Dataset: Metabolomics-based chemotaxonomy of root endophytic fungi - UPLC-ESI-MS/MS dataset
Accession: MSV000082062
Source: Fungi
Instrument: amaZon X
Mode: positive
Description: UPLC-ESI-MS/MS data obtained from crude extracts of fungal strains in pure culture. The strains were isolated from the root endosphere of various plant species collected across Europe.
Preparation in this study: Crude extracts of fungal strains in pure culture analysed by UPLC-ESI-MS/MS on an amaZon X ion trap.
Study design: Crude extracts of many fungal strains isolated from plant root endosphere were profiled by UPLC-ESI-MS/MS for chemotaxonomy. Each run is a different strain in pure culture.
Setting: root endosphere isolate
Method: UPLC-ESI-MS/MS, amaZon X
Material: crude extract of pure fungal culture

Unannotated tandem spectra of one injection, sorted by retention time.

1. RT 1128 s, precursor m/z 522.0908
183.084 34
259.022 38
330.740 32
367.257 44
423.950 46
463.033 139
466.148 33
477.895 45
479.058 72
480.069 33
492.023 31
500.678 29
501.554 31
503.165 66
504.014 53
506.990 999
508.007 493
509.046 53

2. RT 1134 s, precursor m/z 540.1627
368.824 350
395.989 471
440.001 459
442.526 310
453.998 379
464.093 535
468.868 316
490.900 323
495.817 856
496.126 512
497.124 543
512.811 337
518.001 390
519.547 567
521.428 316
522.016 999
524.196 354
532.108 339

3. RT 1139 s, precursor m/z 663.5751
495.234 186
499.179 55
551.267 805
552.307 280
553.087 107
558.297 63
598.092 59
606.303 49
607.348 999
608.324 478
611.054 57
615.739 96
616.761 74
617.910 67
618.395 68
644.902 89
646.430 55
648.324 109

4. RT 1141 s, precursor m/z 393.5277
211.146 194
227.272 120
251.008 101
267.164 125
268.153 999
269.060 293
347.244 113
350.147 126
362.334 101
370.079 103
371.021 244
371.706 141
372.397 174
373.239 286
374.830 111
375.340 128
376.027 110
376.289 489

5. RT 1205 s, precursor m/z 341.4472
103.139 999
125.084 189
137.034 475
149.115 255
165.178 381
229.085 131
243.084 371
267.303 156
281.085 235
285.235 334
324.084 379
325.277 526

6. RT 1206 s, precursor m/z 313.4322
109.083 168
110.146 853
136.959 999
138.866 774
151.146 949
173.173 124
239.194 456
257.117 555
